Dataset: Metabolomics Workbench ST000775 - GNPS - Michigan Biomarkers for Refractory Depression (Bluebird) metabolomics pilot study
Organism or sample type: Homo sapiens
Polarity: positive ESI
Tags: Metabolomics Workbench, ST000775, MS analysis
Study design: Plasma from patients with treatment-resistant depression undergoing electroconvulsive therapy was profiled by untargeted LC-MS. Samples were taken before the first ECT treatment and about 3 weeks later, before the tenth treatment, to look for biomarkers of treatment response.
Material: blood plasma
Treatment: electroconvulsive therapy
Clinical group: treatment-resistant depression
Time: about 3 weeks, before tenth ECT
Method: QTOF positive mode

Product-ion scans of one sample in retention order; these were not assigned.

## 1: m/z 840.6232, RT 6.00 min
minor:
840.6194	184.0736	780.0589
major:
782.5655

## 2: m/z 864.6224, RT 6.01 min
minor:
864.6172	184.0730
major:
806.5668

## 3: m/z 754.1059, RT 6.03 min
minor:
621.4973	703.5801	570.5198	571.4641	570.4995	729.5594	728.5254	695.4830
major:
184.0732	725.5552	751.5697	694.4984	745.4744	729.6039

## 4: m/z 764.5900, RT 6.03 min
minor:
184.0728	337.2745
major:
706.5379	623.5027

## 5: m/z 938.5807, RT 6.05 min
minor:
184.0733	880.5807	645.4778
major:
744.5530	938.5762

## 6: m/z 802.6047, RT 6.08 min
minor:
184.0727	219.1742	220.1780	597.4838	785.5339	603.5319	146.9823	799.9552
major:
744.5526	619.4685	743.4563

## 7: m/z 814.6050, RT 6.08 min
minor:
184.0734	628.5369	673.5181	627.5362	754.5325	342.3098
major:
756.5536	629.5420

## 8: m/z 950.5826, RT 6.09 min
minor:
184.0735	782.5600	804.5531
major:
756.5516	950.5793

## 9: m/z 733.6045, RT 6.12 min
minor:
731.2068	125.0003	86.0978	497.3428	550.4914	496.3405
major:
184.0737	185.0762

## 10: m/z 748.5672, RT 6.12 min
minor:
184.0745	528.5067	719.0175	185.0758	733.5714	546.5195	546.5419	708.4517	746.1378	708.4729	262.2579	690.5328	528.5436
major:
748.5619

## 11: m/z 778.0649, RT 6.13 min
minor:
727.5757	733.5527	595.4680	719.4526	668.4910	769.5143	719.4757	573.4748	544.4908	730.2135	692.5016	645.4835
major:
732.5491	184.0742

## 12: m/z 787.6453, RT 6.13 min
minor:
787.6553	711.5793	185.0788	728.4387	668.5042	550.3317	646.4971	604.5352	668.4774	659.4432	124.9981
major:
729.5881	184.0727	727.5681

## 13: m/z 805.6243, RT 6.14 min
minor:
782.5699	745.4777	621.4820	600.5222	146.9811	787.6171	744.1115
major:
184.0730	746.4780	622.4906

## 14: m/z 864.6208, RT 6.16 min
minor:
864.6206	184.0740	803.9759
major:
806.5671

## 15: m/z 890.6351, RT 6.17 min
minor:
890.6282	184.0732	830.5266	630.5584	806.5662
major:
832.5829

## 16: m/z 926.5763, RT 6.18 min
minor:
184.0728	828.5527
major:
732.5530	926.5756

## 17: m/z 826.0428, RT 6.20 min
minor:
184.0736	550.3262	478.3293	623.5005	551.3351	767.5762	807.5751	806.5699	697.9248	624.5017	479.3326	627.5472	785.4384
major:
826.0438

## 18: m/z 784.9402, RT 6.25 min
minor:
186.0783	782.0583	125.0003	86.0980	497.3424	782.5613
major:
184.0740	185.0769

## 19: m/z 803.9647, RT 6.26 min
minor:
783.5338	599.4930	185.0765	801.9806	759.5829	758.6261	146.9822
major:
621.4862	745.4808	782.5740	758.5739	184.0737	783.5812	784.5779

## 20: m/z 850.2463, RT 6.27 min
minor:
445.1183	281.0524	429.0854	815.1909	445.1326	815.2231	371.0863	297.0876	503.1082	184.0709	519.1309	341.0110
major:
355.0718	371.1086

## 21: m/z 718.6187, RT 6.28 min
minor:
185.0767	700.5852	716.2959	124.9996
major:
184.0735

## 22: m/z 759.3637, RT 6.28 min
minor:
757.1417	125.0007	184.9631	497.3438	184.8507	86.0978	496.3394	576.5057	184.8663	503.3301	166.0633	502.3291
major:
184.0736	185.0758

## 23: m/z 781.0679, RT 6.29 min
minor:
146.9825	575.5024	185.0756	778.0676	576.5133
major:
184.0726	760.5768	597.4858	721.4758	759.5693	758.5656	722.4885	761.5865	598.4870

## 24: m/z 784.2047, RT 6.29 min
minor:
186.0777	124.9996	782.0665	86.0979
major:
184.0737	185.0763

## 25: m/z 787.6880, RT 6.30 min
minor:
187.0837	759.5639	787.6951	783.5654	188.0836	785.0674	784.5529	784.5277	758.5291
major:
184.0730	782.5639	758.5757	186.0809	185.0751

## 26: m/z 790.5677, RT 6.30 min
minor:
184.0726	649.5210	758.5887	478.3263	732.5484	479.3280	480.3282	605.5514	526.3367	527.3171	124.9992	503.3389
major:
790.5663	782.5652

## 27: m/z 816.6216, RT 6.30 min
minor:
184.0732	816.6186
major:
758.5676

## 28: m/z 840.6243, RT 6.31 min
minor:
840.6162	184.0735	655.5556
major:
782.5686

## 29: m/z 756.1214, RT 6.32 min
minor:
185.0751	754.1783	575.5098	125.0083	184.1006
major:
184.0731

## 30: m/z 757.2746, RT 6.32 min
minor:
185.0766	576.4961
major:
184.0737

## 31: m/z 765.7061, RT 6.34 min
minor:
623.5042	748.5521	184.0740
major:
624.5070	580.5388	579.5322

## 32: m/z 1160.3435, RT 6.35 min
minor:
721.4771	759.5737	184.0748	722.4899	621.4673	745.4728	782.6174	745.5027
major:
780.5524	758.5650	1160.3373	804.5504	782.5670	781.5511

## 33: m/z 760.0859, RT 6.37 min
minor:
125.0004	186.0781	757.1327	86.0979	758.1373	497.3426	166.0634
major:
184.0739	185.0766

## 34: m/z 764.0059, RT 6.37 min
minor:
184.0737	185.0762	186.0796	327.2933	187.0807	340.2859	253.2557	512.3004
major:
579.5306	623.5025

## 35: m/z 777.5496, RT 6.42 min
minor:
184.0738	592.5303	478.3336	770.5483	747.5717	502.3221	502.3411	770.5215	746.5543	758.5430	478.3174	746.5897
major:
777.5493	579.5327

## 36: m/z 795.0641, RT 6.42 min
minor:
758.5816	623.5021	758.5444	782.5631	783.5713
major:
784.5827	184.0727	785.5861	786.5871	787.5920	781.5513	780.5468	759.5750	795.0551

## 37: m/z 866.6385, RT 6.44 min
minor:
866.6356	184.0736
major:
808.5841

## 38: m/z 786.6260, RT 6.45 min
minor:
186.0782	784.0709	125.0003	86.0979	784.5832	523.3616
major:
184.0737	185.0764

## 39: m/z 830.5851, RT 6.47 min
minor:
184.0735	625.5056	808.5831	785.5821	146.9815	809.5867	809.6202	758.5826
major:
771.4919	647.4978	772.5852

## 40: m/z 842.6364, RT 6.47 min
minor:
842.6356	184.0737	782.0692
major:
784.5834

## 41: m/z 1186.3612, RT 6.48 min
minor:
780.5440	830.5596	746.5682	804.5599	782.5710	796.5856	807.5806	758.5529	831.5418
major:
784.5897	1186.3478	806.5656	808.5817	785.5864

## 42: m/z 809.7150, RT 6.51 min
minor:
806.9940	124.9999	86.0976
major:
184.0737	185.0764

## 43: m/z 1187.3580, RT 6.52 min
minor:
1187.3590	772.5856	785.5879	807.5671	184.0739	808.5849	747.4990	782.5652	809.5811	758.5659	623.5083	786.5899
major:
784.5842	806.5675

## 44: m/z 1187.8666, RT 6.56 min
minor:
772.5848	766.5722	184.0728	773.5863	809.5856	767.5717	758.5698	786.5823
major:
784.5792	806.5654	1187.8569	785.5865	807.5696	808.5802

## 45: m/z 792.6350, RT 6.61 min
minor:
651.5331	784.5851	607.5566	790.0489	125.0000
major:
734.5692	184.0738

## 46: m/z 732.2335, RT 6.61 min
minor:
185.0767	714.6015	125.0002	730.2626	86.0976
major:
184.0738

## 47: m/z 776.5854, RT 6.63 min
minor:
718.5759	184.0726	185.0758	186.0770	734.5656	758.5667	772.5952	635.5342	768.5800	756.5402	766.5652	187.0812	570.5239
major:
776.5883

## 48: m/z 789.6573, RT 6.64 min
minor:
772.5888	606.4872	784.5839	604.5389	729.4846	146.9807	185.0775	186.0772	734.5898	648.5029
major:
731.6044	184.0731	730.4855

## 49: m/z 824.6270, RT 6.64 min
minor:
184.0732	185.0755
major:
766.5712

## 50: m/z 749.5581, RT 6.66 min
minor:
509.2849	731.5224	279.2663	266.2844	508.2890	184.0713	742.5715	280.2728	267.2901
major:
386.2774	385.2743	364.2597	608.5123	365.2639

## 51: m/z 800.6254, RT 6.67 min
minor:
772.5892	185.0766	773.5884	790.5696	768.5851	186.0766	741.4666
major:
742.5728	184.0733

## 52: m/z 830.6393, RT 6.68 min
minor:
184.0735	771.4939	647.5075
major:
772.5831

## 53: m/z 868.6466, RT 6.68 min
minor:
868.6522	184.0736	769.5909
major:
810.5992

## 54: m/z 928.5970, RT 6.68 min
minor:
184.0741	760.5901
major:
734.5695	928.5943

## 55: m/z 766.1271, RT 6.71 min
minor:
760.5826	707.4950	526.3288	124.9995	185.0753	186.0771	577.5281
major:
184.0724	625.5145

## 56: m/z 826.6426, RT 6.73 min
minor:
184.0728	766.6174	768.6609
major:
768.5886	826.6409

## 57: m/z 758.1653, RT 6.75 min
minor:
185.0763	124.9998	740.6055	756.1575	86.0981
major:
184.0743

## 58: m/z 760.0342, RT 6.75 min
minor:
758.1481	125.0006	184.9633	496.3386	86.0981	185.0725	577.5186	504.3449	184.8504	185.1685	478.3309	166.0635	522.3541
major:
184.0739

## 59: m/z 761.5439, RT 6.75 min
minor:
759.1470	125.0010	184.9636	497.3423	184.8517	86.0984	578.5212	496.3391	184.8656	505.3442	166.0636	504.3418
major:
184.0737	185.0758

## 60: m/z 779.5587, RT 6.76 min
minor:
504.3440	478.3315	720.5315	577.5240	760.5871	651.4360	596.5450	184.0722	505.3552	739.4511	596.5128	651.9612	479.3283
major:
779.5583

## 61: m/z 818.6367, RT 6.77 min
minor:
184.0741
major:
760.5825

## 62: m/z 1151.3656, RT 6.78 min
minor:
783.5757	761.5839	184.0746	723.4821	723.5120	599.5098	762.5819	780.5966	774.6173
major:
782.5668	760.5812	1151.3574

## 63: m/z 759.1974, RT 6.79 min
minor:
185.0765	125.0006	186.0797	757.1253	86.0975
major:
184.0737

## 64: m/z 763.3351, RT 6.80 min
minor:
761.1420	187.0811	124.9999
major:
184.0741	185.0770	186.0783

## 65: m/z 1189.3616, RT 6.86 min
minor:
811.6046	787.5961	184.0732	758.5735	833.5892	771.6071	761.6002
major:
810.6010	786.5977	1189.3712	832.5833	782.5688	808.5851	760.5811

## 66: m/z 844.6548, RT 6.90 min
minor:
844.6497	184.0734
major:
786.5994

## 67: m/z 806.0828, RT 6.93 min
minor:
502.3315	506.3566	184.0739	507.3666	503.3311	603.5334	786.6008	665.9630	604.5352	504.3433	663.9520	765.4761	787.6229
major:
806.0751

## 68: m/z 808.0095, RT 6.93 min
minor:
749.5081	625.5188	185.0750	603.5362	805.9651	146.9820
major:
787.6051	786.5997	184.0734	788.6057

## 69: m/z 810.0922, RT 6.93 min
minor:
808.0019	125.0004	808.5856	786.5983	787.6050	524.3738	86.0980	626.5212	750.5234	810.0947	506.3635	526.3257	627.5317
major:
184.0740

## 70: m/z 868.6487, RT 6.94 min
minor:
868.6530	184.0735
major:
810.6001

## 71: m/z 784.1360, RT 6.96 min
minor:
185.0755	125.0005
major:
184.0734

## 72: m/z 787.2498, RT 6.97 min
minor:
185.0760	785.0801	125.0004	184.9631	86.0980	524.3705	784.0715	525.3730	184.8502	166.0628	502.3265	604.5390	506.3590
major:
184.0733

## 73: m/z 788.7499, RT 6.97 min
minor:
786.0798	125.0005	86.0977	526.3754	525.3734	605.5399	184.9624
major:
184.0736	185.0764	186.0781

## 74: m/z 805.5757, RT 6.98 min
minor:
502.3273	506.3590	184.0743	786.6052	663.4341	603.5245	603.5487	746.5285	765.4781	664.2627	443.2509	504.3098	787.6063
major:
805.5709

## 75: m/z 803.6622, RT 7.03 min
minor:
786.6037	743.5762	744.5870	796.5903	185.0770	604.5374	787.5936	785.6567	774.6053	797.5962	684.5146
major:
803.6552	745.5908	184.0730

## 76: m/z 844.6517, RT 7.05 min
minor:
844.6508	184.0741	784.0804
major:
786.5987

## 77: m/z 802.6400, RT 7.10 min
minor:
775.6066	774.6027	742.5729	185.0749	786.6040
major:
744.5893	184.0735

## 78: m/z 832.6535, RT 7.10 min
minor:
184.0733	773.5120	649.5170	812.6222	528.3453	506.3603	813.6183	529.3498	690.4542
major:
774.6000

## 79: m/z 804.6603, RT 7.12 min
minor:
804.6559	184.0737	796.5803	774.5986
major:
746.6047

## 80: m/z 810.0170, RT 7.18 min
minor:
750.5312	626.5222	750.4980	616.1844	146.9825	785.5974	125.0015	791.6542	604.5411	786.5875	627.5326	185.0800	807.9936
major:
184.0739

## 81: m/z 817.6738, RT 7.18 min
minor:
758.5175	759.5584	634.5280	757.5214	185.0763
major:
759.6349	184.0742

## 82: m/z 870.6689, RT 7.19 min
minor:
870.6659	184.0743	810.0138
major:
812.6140

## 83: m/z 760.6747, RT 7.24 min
minor:
185.0762	742.6274	758.1967	124.9995	86.0976
major:
184.0734

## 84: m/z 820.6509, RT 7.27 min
minor:
184.0737	761.5399
major:
762.6002

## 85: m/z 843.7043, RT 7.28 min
minor:
184.0731	843.6940	785.5760	784.5497
major:
785.6503

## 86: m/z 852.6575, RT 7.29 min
minor:
184.0733	792.5158	753.5661	790.4887
major:
794.6050	852.6512

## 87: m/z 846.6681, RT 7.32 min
minor:
846.6586	184.0744	786.0858
major:
788.6133

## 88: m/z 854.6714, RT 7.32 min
minor:
854.6687	184.0735
major:
796.6192

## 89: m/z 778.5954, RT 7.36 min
minor:
361.2738	418.3084	389.3049	510.2982	760.5607	307.2996	390.2769	294.3148	776.0853	579.5356	484.2836
major:
387.2901	637.5555	392.2928

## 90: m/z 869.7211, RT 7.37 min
minor:
184.0734	869.7179	811.5802	793.6611
major:
811.6660

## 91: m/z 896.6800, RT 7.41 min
minor:
184.0725
major:
838.6312	896.6755
